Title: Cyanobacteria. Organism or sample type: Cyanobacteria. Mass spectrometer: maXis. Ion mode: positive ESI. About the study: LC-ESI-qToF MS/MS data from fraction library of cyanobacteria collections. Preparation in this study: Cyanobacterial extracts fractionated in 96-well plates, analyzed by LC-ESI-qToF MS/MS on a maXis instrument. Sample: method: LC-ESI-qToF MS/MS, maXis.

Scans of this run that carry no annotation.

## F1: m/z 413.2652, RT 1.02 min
mass: 413.2674,301.1412,411.3098,371.1664,372.1572,297.2707,410.2569,410.7572,283.2613,410.3161
RelativeIntensity: 1.00,0.09,0.07,0.06,0.04,0.03,0.03,0.03,0.03,0.03

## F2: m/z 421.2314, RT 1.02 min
mass: 421.2298,419.2762,321.1495,158.9659,226.9561,357.1573,177.0901,419.2038,184.9811,288.9435
RelativeIntensity: 1.00,0.29,0.14,0.14,0.12,0.10,0.10,0.10,0.09,0.09

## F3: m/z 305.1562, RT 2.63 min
mass: 305.1563,214.9551,275.1933,205.1286,218.0710,134.9558,148.9876,301.0881,266.9818,107.0792
RelativeIntensity: 1.00,0.10,0.10,0.09,0.08,0.08,0.08,0.08,0.08,0.07

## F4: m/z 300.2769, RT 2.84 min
mass: 300.2791,180.9829,138.0953,162.9717,166.0747,281.1584,157.1021,181.0692,265.1480,130.0695
RelativeIntensity: 1.00,0.12,0.11,0.10,0.09,0.09,0.09,0.09,0.09,0.08

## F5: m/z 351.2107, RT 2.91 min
mass: 351.2135,349.1978,257.1272,331.1921,217.0808,173.0803,251.0952,280.9547,232.0878,322.0793
RelativeIntensity: 1.00,0.30,0.20,0.13,0.11,0.09,0.09,0.09,0.09,0.08

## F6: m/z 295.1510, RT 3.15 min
mass: 295.1515,293.2419,160.1306,293.1334,275.2023,218.9715,263.1619,122.1102,52.9295,228.0459
RelativeIntensity: 1.00,0.25,0.25,0.16,0.15,0.13,0.13,0.11,0.11,0.11

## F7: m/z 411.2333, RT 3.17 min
mass: 411.2346,365.1939,366.1989,409.2304,333.1978,198.0956,195.9084,277.1216,315.2298,171.1552
RelativeIntensity: 1.00,0.48,0.18,0.17,0.14,0.14,0.10,0.10,0.10,0.10

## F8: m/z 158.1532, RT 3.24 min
mass: 158.1529,146.0051,97.9937,116.0040,137.0018,106.9992,97.9690,107.9943,155.0186,125.0259
RelativeIntensity: 1.00,0.31,0.21,0.20,0.14,0.12,0.11,0.08,0.08,0.07

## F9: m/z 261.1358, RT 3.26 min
mass: 181.1226,182.1236,163.1123,135.1140,248.1013,203.0985,249.1133,170.0479,121.0634,123.0802
RelativeIntensity: 1.00,0.22,0.15,0.11,0.10,0.08,0.06,0.06,0.06,0.06

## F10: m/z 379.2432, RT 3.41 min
mass: 379.2451,377.2302,249.1445,377.1994,331.1844,361.1941,301.1364,288.1048,345.2104,166.0514
RelativeIntensity: 1.00,0.11,0.09,0.08,0.07,0.07,0.07,0.07,0.06,0.06

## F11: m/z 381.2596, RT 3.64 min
mass: 381.2589,379.2184,333.1960,361.1696,269.2438,305.1808,363.2946,334.2141,343.1634,154.1924
RelativeIntensity: 1.00,0.20,0.13,0.12,0.11,0.11,0.10,0.10,0.10,0.10

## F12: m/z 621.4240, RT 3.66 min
mass: 333.2027,334.2047,315.1894,621.4247,165.1271,311.2185,312.2231,335.2105,317.1694,327.1910
RelativeIntensity: 1.00,0.54,0.39,0.20,0.16,0.13,0.13,0.13,0.12,0.12

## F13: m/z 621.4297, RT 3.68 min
mass: 333.2019,315.1869,334.2048,327.1800,619.3926,111.1077,273.1275,253.1283,351.3094,388.1698
RelativeIntensity: 1.00,0.28,0.25,0.07,0.07,0.06,0.06,0.06,0.05,0.05

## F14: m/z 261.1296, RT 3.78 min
mass: 261.1305,235.1674,162.9716,259.2841,218.9784,259.1211,149.0606,184.0266,180.9848,219.0951
RelativeIntensity: 1.00,0.16,0.13,0.11,0.08,0.08,0.07,0.07,0.07,0.07

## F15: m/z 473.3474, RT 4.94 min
mass: 322.2262,322.7278,304.2141,323.2249,313.2179,351.1299,309.1753,324.2159,288.1995,325.2348
RelativeIntensity: 1.00,0.57,0.27,0.20,0.16,0.15,0.13,0.12,0.10,0.10

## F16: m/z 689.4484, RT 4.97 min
mass: 387.2047,327.1848,388.2110,325.2372,309.1772,405.2215,291.1622,389.2115,687.3192,354.1794
RelativeIntensity: 1.00,0.32,0.28,0.20,0.14,0.12,0.12,0.11,0.09,0.08

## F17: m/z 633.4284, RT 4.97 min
mass: 325.2337,326.2367,327.2388,331.1837,322.2221,333.2048,229.0816,330.2144,322.7212,328.2355
RelativeIntensity: 1.00,0.33,0.24,0.19,0.11,0.10,0.09,0.08,0.07,0.06

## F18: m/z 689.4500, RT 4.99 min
mass: 387.2030,327.1842,309.1736,388.2070,325.2406,405.2143,341.1512,164.0341,171.1004,486.2306
RelativeIntensity: 1.00,0.23,0.19,0.19,0.16,0.11,0.11,0.10,0.10,0.10

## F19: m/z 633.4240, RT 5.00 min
mass: 325.2352,326.2360,331.1880,327.2361,335.2242,328.2446,333.2063,229.0776,332.1817,237.0805
RelativeIntensity: 1.00,0.53,0.19,0.13,0.11,0.10,0.10,0.09,0.09,0.08

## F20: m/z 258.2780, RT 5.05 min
mass: 258.2797,256.2933,179.9646,240.2720,256.2600,174.0810,217.0776,193.9881,119.0918,141.0529
RelativeIntensity: 1.00,0.16,0.12,0.11,0.11,0.09,0.09,0.08,0.08,0.08

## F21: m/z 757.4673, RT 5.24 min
mass: 757.4700,288.9193,220.9427,171.0768,421.1305,653.7480,107.9685,139.0039,755.4937,313.1832
RelativeIntensity: 1.00,0.06,0.05,0.05,0.05,0.05,0.05,0.05,0.05,0.05

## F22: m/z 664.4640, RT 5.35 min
mass: 664.4624,393.2252,399.1862,294.2102,293.2067,163.1076,223.1285,343.9322,394.8558,350.8651
RelativeIntensity: 1.00,0.59,0.41,0.35,0.33,0.30,0.28,0.27,0.27,0.27

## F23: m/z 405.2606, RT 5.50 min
mass: 405.2587,293.2058,317.1296,133.0642,171.0638,155.0678,195.1427,187.0764,111.0382,224.9125
RelativeIntensity: 1.00,0.19,0.10,0.08,0.08,0.08,0.08,0.07,0.06,0.06

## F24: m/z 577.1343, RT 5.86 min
mass: 577.1354,575.2809,439.1534,575.3361,149.0260,574.3445,288.9175,574.8287,371.1707,573.3528
RelativeIntensity: 1.00,0.08,0.07,0.05,0.05,0.05,0.05,0.05,0.04,0.04

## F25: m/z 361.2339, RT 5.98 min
mass: 361.2335,135.0760,293.2248,322.2753,275.2129,358.8955,323.2085,190.0910,340.3171,359.2181
RelativeIntensity: 1.00,0.08,0.08,0.08,0.08,0.07,0.07,0.06,0.06,0.06

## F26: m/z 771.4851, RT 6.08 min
mass: 771.4848,187.0766,511.1484,371.1579,708.1385,741.7775,226.9524,478.3156,135.0021,333.1230
RelativeIntensity: 1.00,0.06,0.06,0.06,0.05,0.05,0.05,0.05,0.05,0.05

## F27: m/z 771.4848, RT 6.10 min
mass: 771.4872,767.3245,697.9218,149.1020,311.1304,333.1816,670.5211,226.9551,291.1672,432.9140
RelativeIntensity: 1.00,0.05,0.05,0.05,0.05,0.04,0.04,0.04,0.04,0.04

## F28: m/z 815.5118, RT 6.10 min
mass: 815.5164,621.0175,688.2462,652.7965,763.2559,606.4825,134.9976,441.2187,264.9439,544.0825
RelativeIntensity: 1.00,0.06,0.05,0.05,0.05,0.04,0.04,0.04,0.04,0.04

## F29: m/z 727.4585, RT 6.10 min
mass: 727.4595,684.0444,714.3049,565.2631,371.1726,510.5689,655.8019,135.0531,268.9630,343.2281
RelativeIntensity: 1.00,0.07,0.06,0.06,0.06,0.06,0.05,0.05,0.05,0.05

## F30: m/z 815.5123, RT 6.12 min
mass: 815.5142,379.2502,811.5516,411.9114,802.2857,759.5983,689.3953,701.2186,739.9693,254.1679
RelativeIntensity: 1.00,0.06,0.05,0.05,0.05,0.05,0.05,0.05,0.05,0.05

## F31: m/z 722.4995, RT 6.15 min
mass: 722.5080,706.4630,307.1201,247.2008,359.1826,259.1095,414.2774,572.7015,147.0820,449.2517
RelativeIntensity: 1.00,0.36,0.30,0.28,0.27,0.26,0.25,0.25,0.23,0.23

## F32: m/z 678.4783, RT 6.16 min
mass: 661.4484,135.0022,107.9666,413.1076,192.0279,560.3051,678.4689,239.0829,378.2274,202.0846
RelativeIntensity: 1.00,0.92,0.89,0.72,0.71,0.71,0.71,0.68,0.68,0.67

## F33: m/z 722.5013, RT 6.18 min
mass: 247.2038,400.1530,670.2676,494.8127,226.9410,518.2371,216.0302,322.1862,334.8761,522.1818
RelativeIntensity: 1.00,0.54,0.53,0.45,0.44,0.44,0.43,0.43,0.43,0.43

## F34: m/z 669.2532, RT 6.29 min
mass: 669.2543,582.2468,567.2219,554.2524,533.2192,553.2402,609.2410,565.2373,535.2007,581.2216
RelativeIntensity: 1.00,0.26,0.15,0.13,0.09,0.09,0.08,0.07,0.06,0.06

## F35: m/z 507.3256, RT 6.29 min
mass: 507.3285,171.0616,313.0851,260.0234,288.9210,382.2066,452.3535,317.1763,487.3114,254.1579
RelativeIntensity: 1.00,0.09,0.07,0.06,0.06,0.06,0.05,0.05,0.05,0.05

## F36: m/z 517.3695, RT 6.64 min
mass: 517.3721,485.2930,484.2019,447.2114,515.3381,383.8688,498.4897,333.0256,384.8286,474.1732
RelativeIntensity: 1.00,0.09,0.09,0.09,0.09,0.08,0.08,0.08,0.08,0.08

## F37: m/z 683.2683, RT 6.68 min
mass: 683.2733,582.2479,567.2213,568.2341,583.2411,553.2410,554.2480,523.2347,596.2303,402.1717
RelativeIntensity: 1.00,0.40,0.19,0.19,0.19,0.18,0.12,0.08,0.08,0.07

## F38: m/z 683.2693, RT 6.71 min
mass: 683.2659,582.2451,567.2202,583.2487,553.2433,554.2496,568.2286,533.2297,539.2205,184.0728
RelativeIntensity: 1.00,0.34,0.21,0.17,0.15,0.13,0.12,0.11,0.09,0.06

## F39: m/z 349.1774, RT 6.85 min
mass: 349.1792,220.1425,347.2189,265.0152,306.9879,251.0838,253.1505,261.1482,272.2895,330.2131
RelativeIntensity: 1.00,0.11,0.09,0.08,0.08,0.08,0.08,0.08,0.07,0.07

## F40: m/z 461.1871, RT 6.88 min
mass: 356.1164,357.1206,358.1144,461.1882,254.0664,419.2157,211.0690,332.0927,223.1377,359.1790
RelativeIntensity: 1.00,0.57,0.22,0.11,0.09,0.09,0.08,0.08,0.07,0.07

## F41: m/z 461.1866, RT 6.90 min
mass: 356.1164,357.1201,358.1175,461.1844
RelativeIntensity: 1.00,0.37,0.14,0.11

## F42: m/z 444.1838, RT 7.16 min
mass: 340.1414,341.1458,441.2394,441.3169,327.1582,235.0992,342.1453,263.8791,135.0832,303.1224
RelativeIntensity: 1.00,0.45,0.13,0.11,0.10,0.08,0.08,0.08,0.07,0.07

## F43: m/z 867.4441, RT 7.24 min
mass: 340.1432,445.2169,341.1457,446.2181,447.2156,342.1518,641.2806,300.8983,341.7839,638.2401
RelativeIntensity: 1.00,0.67,0.45,0.32,0.06,0.06,0.06,0.05,0.05,0.05

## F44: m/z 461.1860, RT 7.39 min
mass: 356.1168,357.1172,358.1170,461.1877,430.2469,359.1411,405.1332,319.2389,319.1678,412.0404
RelativeIntensity: 1.00,0.35,0.12,0.10,0.06,0.05,0.05,0.05,0.05,0.04

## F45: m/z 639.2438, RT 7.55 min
mass: 639.2427,552.2313,494.2280,493.2216,611.2390,325.2693,565.2051,524.2509,537.2136,305.1734
RelativeIntensity: 1.00,0.21,0.08,0.07,0.07,0.06,0.06,0.06,0.05,0.05

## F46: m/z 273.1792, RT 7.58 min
mass: 273.1781,230.2205,212.2132,229.2125,96.0851,231.2185,266.9950,180.9834,95.0869,156.8876
RelativeIntensity: 1.00,0.37,0.15,0.12,0.11,0.10,0.10,0.09,0.09,0.08

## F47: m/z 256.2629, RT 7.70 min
mass: 256.2633,85.9830,214.9198,203.0785,216.9289,239.1501,198.9224,202.0362,162.0442
RelativeIntensity: 1.00,0.08,0.07,0.06,0.06,0.06,0.06,0.05,0.05

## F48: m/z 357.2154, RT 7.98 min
mass: 357.2166,321.2403,322.2482,327.2360,247.1040,288.9316,299.1921,355.2858,354.2736,354.3785
RelativeIntensity: 1.00,0.30,0.21,0.11,0.10,0.09,0.09,0.09,0.08,0.08

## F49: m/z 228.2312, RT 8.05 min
mass: 228.2306,186.9541,163.9424,105.9372,183.1557,101.0031,95.0829,145.9304,146.0675,114.9540
RelativeIntensity: 1.00,0.17,0.08,0.07,0.07,0.07,0.06,0.06,0.06,0.06

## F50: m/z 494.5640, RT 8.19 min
mass: 494.5672,288.9179,240.9294,373.6812,313.2713,270.3146,429.2108,226.9497,241.2663,427.2218
RelativeIntensity: 1.00,0.12,0.10,0.10,0.10,0.10,0.10,0.09,0.09,0.09

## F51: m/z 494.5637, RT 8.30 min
mass: 494.5649,444.1821,356.1125,445.1944,428.2180,357.1115,355.1122,446.1956,193.8941,425.2749
RelativeIntensity: 1.00,0.23,0.20,0.19,0.12,0.12,0.11,0.11,0.09,0.09

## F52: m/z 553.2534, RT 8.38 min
mass: 553.2579,399.2026,519.3348,419.1839,510.4879,549.3688,231.2670,155.0707,241.2884,444.8421
RelativeIntensity: 1.00,0.15,0.11,0.10,0.10,0.10,0.10,0.10,0.09,0.09

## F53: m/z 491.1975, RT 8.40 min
mass: 355.1082,444.1844,356.1104,288.9221,445.1895,241.2823,489.3101,242.2943,357.1035,356.1612
RelativeIntensity: 1.00,0.50,0.37,0.13,0.10,0.10,0.09,0.08,0.08,0.07

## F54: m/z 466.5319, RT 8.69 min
mass: 466.5344,339.1145,313.0359,322.1937,151.1111,217.9566,352.3022,213.0484,364.3384,249.0380
RelativeIntensity: 1.00,0.09,0.08,0.07,0.07,0.07,0.07,0.07,0.07,0.06

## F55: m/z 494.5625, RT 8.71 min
mass: 494.5663,457.3284,242.2875,226.9506,228.2379,287.1429,490.9993,158.9633,424.9089,267.1606
RelativeIntensity: 1.00,0.13,0.10,0.10,0.07,0.07,0.06,0.06,0.06,0.05

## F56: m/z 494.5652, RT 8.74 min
mass: 494.5636,288.9214,226.9510,231.1636,455.6561,293.2145,241.2693,263.1194,314.2831,437.2511
RelativeIntensity: 1.00,0.05,0.05,0.05,0.04,0.04,0.04,0.04,0.04,0.04

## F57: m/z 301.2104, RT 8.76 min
mass: 301.2102,258.2505,239.2344,257.2480,276.2654,139.1402,275.2659,266.1825,182.1633,252.0968
RelativeIntensity: 1.00,0.58,0.10,0.10,0.09,0.06,0.06,0.06,0.06,0.06

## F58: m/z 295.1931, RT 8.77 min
mass: 257.2466,239.2351,275.2560,295.1946,149.0240,153.1237
RelativeIntensity: 1.00,0.16,0.12,0.08,0.05,0.05

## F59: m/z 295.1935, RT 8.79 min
mass: 257.2464,239.2358,293.2426,160.1339,275.2558,137.1321,95.0849,295.1967,109.0997,293.2032
RelativeIntensity: 1.00,0.15,0.10,0.07,0.06,0.06,0.05,0.05,0.04,0.04

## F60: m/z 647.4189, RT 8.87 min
mass: 335.2917,336.2945,337.2986,440.8697,498.3784,508.2278,577.4067,296.2042,377.3142,626.7778
RelativeIntensity: 1.00,0.29,0.23,0.11,0.10,0.10,0.10,0.10,0.09,0.09

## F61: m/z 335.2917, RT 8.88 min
mass: 335.2931,180.1062,333.1994,333.3302,203.1327,297.1985,313.1993,239.2398,268.8778,267.7108
RelativeIntensity: 1.00,0.10,0.10,0.09,0.09,0.08,0.08,0.08,0.08,0.07

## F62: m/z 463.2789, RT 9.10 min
mass: 330.9179,242.2843,170.1281,146.0626,115.8926,381.1431,256.9608,331.1750,460.2938
RelativeIntensity: 1.00,0.85,0.52,0.47,0.44,0.41,0.40,0.39,0.29

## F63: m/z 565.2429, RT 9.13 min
mass: 565.2422,226.9533,562.4290,421.2352,522.2564,563.4277,521.2583,340.1844,483.6527,362.9263
RelativeIntensity: 1.00,0.12,0.11,0.11,0.10,0.10,0.09,0.09,0.09,0.08

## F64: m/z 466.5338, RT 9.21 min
mass: 466.5341,463.7730,463.3020,463.7287,194.0681,426.3452,214.2462,314.6850,173.0738,271.0779
RelativeIntensity: 1.00,0.13,0.11,0.08,0.07,0.07,0.07,0.07,0.07,0.07

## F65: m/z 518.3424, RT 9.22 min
mass: 486.3219,518.3349,311.9302,503.3258,389.0630,169.0471,291.2681,347.1983,515.3593,276.0880
RelativeIntensity: 1.00,0.97,0.89,0.81,0.79,0.77,0.77,0.74,0.74,0.71

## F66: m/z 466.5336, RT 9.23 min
mass: 466.5339,463.7867,172.8854,449.4195,386.2340,437.0468,184.8833,463.3604,235.1596,397.2990
RelativeIntensity: 1.00,0.11,0.09,0.07,0.07,0.07,0.07,0.07,0.07,0.07

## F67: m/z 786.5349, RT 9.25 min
mass: 786.5360,611.5042,610.4988,612.5087,226.9547,742.5469,380.3625,319.2209,421.0203,242.9291
RelativeIntensity: 1.00,0.37,0.25,0.09,0.07,0.07,0.07,0.06,0.06,0.05

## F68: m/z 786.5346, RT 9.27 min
mass: 786.5345,610.4990,226.9531,611.5096,612.5092,652.5255,717.4744,738.6372,447.0102,752.5381
RelativeIntensity: 1.00,0.24,0.11,0.10,0.10,0.08,0.06,0.06,0.06,0.05

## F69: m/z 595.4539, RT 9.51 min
mass: 595.4529,577.4202,226.9436,461.7896,216.9025,301.3191,555.2699,396.2128,163.1099,545.8324
RelativeIntensity: 1.00,0.05,0.05,0.05,0.05,0.05,0.05,0.04,0.04,0.04

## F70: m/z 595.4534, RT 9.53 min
mass: 595.4517,525.2779,544.2757,447.8007,348.2635,226.9465,592.5278,101.0578,226.9225,524.9130
RelativeIntensity: 1.00,0.08,0.05,0.05,0.04,0.04,0.04,0.04,0.04,0.04

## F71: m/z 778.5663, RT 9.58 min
mass: 602.5339,778.5652,282.2823,603.5430,264.2678,584.5257,566.5096,265.2718,300.2936,340.2841
RelativeIntensity: 1.00,0.52,0.32,0.30,0.23,0.22,0.20,0.17,0.16,0.11

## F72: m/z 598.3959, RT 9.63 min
mass: 598.3981,595.3839,596.3900,587.3979,595.9011,201.1546,430.9080,304.1310,587.9078,145.0853
RelativeIntensity: 1.00,0.26,0.15,0.13,0.13,0.09,0.09,0.09,0.09,0.08

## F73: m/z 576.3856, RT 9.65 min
mass: 576.3820,374.8827,155.1746,573.9069,369.2033,573.4179,565.8823,249.0504,281.2048,306.8898
RelativeIntensity: 1.00,0.10,0.10,0.09,0.09,0.08,0.08,0.08,0.08,0.08

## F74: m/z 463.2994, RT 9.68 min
mass: 463.2998,351.0222,461.7867,133.0898,363.2756,375.2186,214.1188,199.0942,460.8121,304.1005
RelativeIntensity: 1.00,0.27,0.27,0.25,0.25,0.24,0.23,0.21,0.21,0.20

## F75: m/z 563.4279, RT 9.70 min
mass: 563.4261,226.9472,561.3168,311.2199,342.2144,342.2389,525.0508,357.9048,199.1023,207.2062
RelativeIntensity: 1.00,0.20,0.09,0.07,0.06,0.05,0.05,0.05,0.05,0.05

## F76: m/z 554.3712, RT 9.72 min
mass: 554.3690,551.3522,518.3273,551.9009,197.9720,286.9606,230.9307,550.9034,226.9494,311.2877
RelativeIntensity: 1.00,0.22,0.19,0.11,0.11,0.10,0.10,0.10,0.10,0.10

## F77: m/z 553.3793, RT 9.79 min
mass: 553.3832,551.3564,236.2076,550.3566,235.2050,173.1524,304.2627,474.4619,551.6372,521.7717
RelativeIntensity: 1.00,0.38,0.14,0.10,0.09,0.08,0.08,0.08,0.08,0.08

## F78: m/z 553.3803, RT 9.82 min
mass: 553.3762,551.3467,267.0985,551.8470,550.6289,539.5087,305.2529,509.9695,214.1502,249.1033
RelativeIntensity: 1.00,0.17,0.10,0.10,0.09,0.09,0.09,0.09,0.09,0.09

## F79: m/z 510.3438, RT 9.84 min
mass: 508.5802,510.3463,508.3299,329.2365,374.2122,499.3405,505.3467,507.8193,270.3350,288.1351
RelativeIntensity: 1.00,0.67,0.13,0.09,0.07,0.07,0.07,0.07,0.07,0.07

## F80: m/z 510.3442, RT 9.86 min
mass: 508.5793,510.3434,507.2992,508.3338,441.3192,306.9242,507.8682,345.2318,424.3096,499.8491
RelativeIntensity: 1.00,0.59,0.15,0.13,0.11,0.09,0.09,0.08,0.08,0.08

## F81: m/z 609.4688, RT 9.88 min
mass: 609.4695,606.4411,287.1594,441.3345,255.1422,79.9119,249.1034,434.8860,133.0848,158.9635
RelativeIntensity: 1.00,0.15,0.08,0.07,0.06,0.06,0.06,0.06,0.06,0.06

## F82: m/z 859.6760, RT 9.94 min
mass: 441.3316,442.3398,441.2878,443.3401,792.5157,444.3456,442.8660,224.2086,362.9786,281.0608
RelativeIntensity: 1.00,0.32,0.17,0.15,0.10,0.07,0.07,0.07,0.07,0.06

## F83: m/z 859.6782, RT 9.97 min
mass: 441.3300,442.3358,443.3379,226.9519,571.0436,425.3513,601.2864,660.8395,296.3372,481.0694
RelativeIntensity: 1.00,0.23,0.17,0.15,0.11,0.10,0.10,0.10,0.09,0.09

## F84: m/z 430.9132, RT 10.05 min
mass: 226.9517,429.3133,227.9599,311.2962,429.2509,158.9640,211.0110,125.1350,318.8798,383.8527
RelativeIntensity: 1.00,0.16,0.13,0.12,0.11,0.10,0.08,0.08,0.08,0.08

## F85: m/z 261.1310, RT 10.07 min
mass: 261.1328,259.2803,192.1245,129.9923,259.1142,188.9843,192.1024
RelativeIntensity: 1.00,0.08,0.06,0.05,0.05,0.05,0.04

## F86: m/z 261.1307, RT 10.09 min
mass: 261.1298,259.2810,190.9839,191.9753,219.1066,136.9165
RelativeIntensity: 1.00,0.08,0.05,0.05,0.05,0.05

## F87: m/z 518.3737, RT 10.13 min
mass: 473.3156,361.1847,451.3784,413.2610,474.3225,305.1328,487.8513,417.2557,247.9397,305.1664
RelativeIntensity: 1.00,0.76,0.71,0.54,0.42,0.39,0.31,0.28,0.27,0.27

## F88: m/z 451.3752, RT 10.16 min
mass: 451.3745,170.0762,407.2869,245.0775,321.3294,368.0283,446.7535,228.2305,256.2599,404.1920
RelativeIntensity: 1.00,0.10,0.09,0.09,0.08,0.08,0.08,0.08,0.08,0.08

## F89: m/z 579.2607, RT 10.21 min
mass: 579.2632,503.2448,226.9543,504.2458,535.2704,536.2844,505.2491,577.4500,453.2153,536.6098
RelativeIntensity: 1.00,0.32,0.32,0.31,0.26,0.23,0.21,0.19,0.18,0.18

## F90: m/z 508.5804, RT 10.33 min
mass: 508.5814,439.1515,306.8918,439.3553,184.8861,371.1631,445.3491,506.3043,174.9326,166.0871
RelativeIntensity: 1.00,0.10,0.08,0.08,0.07,0.06,0.05,0.05,0.05,0.05

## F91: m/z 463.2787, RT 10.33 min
mass: 226.9542,242.3028,461.2899,333.6859,311.2068,396.2803,251.8942,460.2684,144.0777,158.9599
RelativeIntensity: 1.00,0.85,0.85,0.75,0.73,0.72,0.71,0.71,0.68,0.66

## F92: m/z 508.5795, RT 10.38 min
mass: 508.5787,505.3344,371.1689,506.3892,226.9486,306.8979,271.3337,417.2552,437.2466,115.9632
RelativeIntensity: 1.00,0.08,0.07,0.06,0.06,0.05,0.05,0.05,0.05,0.05

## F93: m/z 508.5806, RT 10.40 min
mass: 508.5796,226.9498,371.1600,193.0024,266.1985,483.9293,252.2673,191.7685,437.2322,505.3326
RelativeIntensity: 1.00,0.06,0.05,0.04,0.04,0.04,0.04,0.04,0.04,0.04

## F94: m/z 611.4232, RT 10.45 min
mass: 611.4247,609.4503,158.9634,134.0258,601.4442,547.3550,578.3640,600.9611,252.8780,207.0975
RelativeIntensity: 1.00,0.06,0.05,0.04,0.04,0.04,0.04,0.04,0.04,0.03

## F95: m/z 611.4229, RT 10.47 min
mass: 611.4210,243.1692,336.9287,446.3502,541.3514,576.3749,226.9542,122.0992,371.1699,609.8867
RelativeIntensity: 1.00,0.07,0.06,0.05,0.05,0.05,0.05,0.05,0.05,0.05

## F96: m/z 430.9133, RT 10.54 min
mass: 226.9522,429.3194,158.9643,429.2341,311.2979,136.1005,320.8624,428.7332,362.9264,218.1328
RelativeIntensity: 1.00,0.19,0.15,0.11,0.11,0.07,0.07,0.07,0.07,0.06

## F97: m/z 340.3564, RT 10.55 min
mass: 340.3574,191.0941,304.1418,174.9409,125.1016
RelativeIntensity: 1.00,0.07,0.06,0.06,0.05

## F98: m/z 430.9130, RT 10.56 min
mass: 226.9507,311.2954,158.9653,362.9268,429.3209,361.8083,184.8943,252.8745,291.7680,308.8941
RelativeIntensity: 1.00,0.17,0.13,0.12,0.10,0.08,0.08,0.08,0.07,0.07

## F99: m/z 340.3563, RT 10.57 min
mass: 340.3560,338.3487,338.2386,161.1285,282.0062,143.0667,298.3109
RelativeIntensity: 1.00,0.12,0.07,0.07,0.07,0.06,0.05

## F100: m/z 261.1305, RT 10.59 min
mass: 261.1296,259.1189,61.0027,99.1266,217.8946,259.0260,178.1509,248.1246,187.1282,259.0772
RelativeIntensity: 1.00,0.15,0.06,0.06,0.05,0.05,0.05,0.05,0.04,0.04

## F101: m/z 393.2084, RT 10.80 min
mass: 393.2076,391.1739,256.9769,391.2415,158.9648,130.0852,188.9842,259.1317,226.9531,350.8091
RelativeIntensity: 1.00,0.10,0.09,0.08,0.08,0.08,0.07,0.07,0.07,0.07

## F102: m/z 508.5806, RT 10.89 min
mass: 508.5795,306.8902,441.2988,270.3115,506.5371,275.1104,430.9234,239.0886,271.0815,442.8495
RelativeIntensity: 1.00,0.06,0.06,0.05,0.04,0.04,0.04,0.03,0.03,0.03

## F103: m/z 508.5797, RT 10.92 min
mass: 508.5794,226.9494,256.2962,441.2904,270.3116,371.1635,438.3830,505.3423,504.8314,426.3656
RelativeIntensity: 1.00,0.10,0.08,0.07,0.06,0.06,0.06,0.05,0.04,0.04

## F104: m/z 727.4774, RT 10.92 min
mass: 727.4703,226.9519,725.8260,685.4320,686.4366,252.8730,388.8509,592.8171,430.8526,596.4208
RelativeIntensity: 1.00,0.46,0.39,0.38,0.24,0.20,0.15,0.15,0.13,0.13

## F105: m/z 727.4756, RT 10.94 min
mass: 727.4747,685.4354,725.8232,686.4311,725.4998,226.9553,252.8774,158.9638,592.8181,556.8604
RelativeIntensity: 1.00,0.23,0.20,0.20,0.20,0.17,0.15,0.11,0.10,0.10

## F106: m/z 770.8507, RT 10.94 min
mass: 226.9506,634.8760,362.9252,566.8845,498.9025,727.4740,158.9611,770.8558,430.9154,702.8582
RelativeIntensity: 1.00,0.36,0.30,0.21,0.20,0.13,0.13,0.12,0.11,0.11

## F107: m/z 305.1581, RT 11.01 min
mass: 305.1588,303.1096,303.1417,147.1281,192.8896,261.0357,155.1055,263.1234,170.9603,275.0057
RelativeIntensity: 1.00,0.20,0.11,0.09,0.07,0.07,0.07,0.07,0.06,0.06

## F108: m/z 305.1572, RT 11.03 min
mass: 305.1593,303.1398,157.8112,239.0952,303.1075,235.0655,191.9617,303.1781,169.1226,235.1284
RelativeIntensity: 1.00,0.12,0.08,0.08,0.07,0.07,0.07,0.07,0.06,0.05

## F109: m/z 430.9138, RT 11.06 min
mass: 226.9517,158.9642,228.9521,156.9870,429.3176,320.8650,252.8794,127.1534,305.2044,294.9354
RelativeIntensity: 1.00,0.22,0.10,0.10,0.09,0.09,0.08,0.06,0.06,0.06

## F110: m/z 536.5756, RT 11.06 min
mass: 536.5758,284.2899,265.9632,453.7792,534.3315,493.5562,318.7964,312.3350,302.2112,519.7239
RelativeIntensity: 1.00,0.17,0.14,0.13,0.09,0.09,0.09,0.08,0.08,0.08

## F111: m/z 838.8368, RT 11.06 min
mass: 226.9510,430.9159,771.4838,362.9306,634.8857,566.8931,158.9631,498.8954,702.8579,703.8524
RelativeIntensity: 1.00,0.20,0.19,0.18,0.18,0.16,0.14,0.13,0.13,0.10

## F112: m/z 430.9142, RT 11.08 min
mass: 226.9507,158.9648,429.3252,360.2318,428.7371,206.2420,252.8779,343.1909,351.2116,362.9301
RelativeIntensity: 1.00,0.18,0.10,0.10,0.10,0.09,0.08,0.08,0.08,0.08

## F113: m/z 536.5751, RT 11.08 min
mass: 536.5760,265.9613,456.3409,266.2832,312.3353,228.9512,455.3151,284.2860,324.3081,336.9216
RelativeIntensity: 1.00,0.13,0.08,0.07,0.07,0.07,0.07,0.07,0.07,0.07

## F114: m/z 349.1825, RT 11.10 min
mass: 349.1823,347.2395,347.1270,305.1662,347.1707
RelativeIntensity: 1.00,0.06,0.06,0.06,0.05

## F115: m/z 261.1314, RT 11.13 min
mass: 261.1313,250.8783,211.0599,154.0584,152.1057,185.1271,218.1296,241.9840,259.1461,259.2789
RelativeIntensity: 1.00,0.06,0.04,0.04,0.04,0.03,0.03,0.03,0.03,0.03

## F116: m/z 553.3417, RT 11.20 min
mass: 497.2777,551.3566,498.2836,550.6279,508.5410,499.2774,352.8921,161.1209,226.9569,441.2140
RelativeIntensity: 1.00,0.25,0.24,0.10,0.04,0.04,0.04,0.04,0.04,0.04

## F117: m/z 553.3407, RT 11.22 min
mass: 497.2800,498.2832,551.3560,441.2199,499.2884,551.6344,553.3412,550.6241,508.5420
RelativeIntensity: 1.00,0.51,0.19,0.07,0.07,0.06,0.06,0.06,0.05

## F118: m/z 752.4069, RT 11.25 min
mass: 709.3820,711.3785,710.3848,712.3865,705.4978,579.3582,706.5003,226.9509,750.5586,713.3890
RelativeIntensity: 1.00,0.77,0.56,0.38,0.28,0.17,0.16,0.15,0.14,0.13
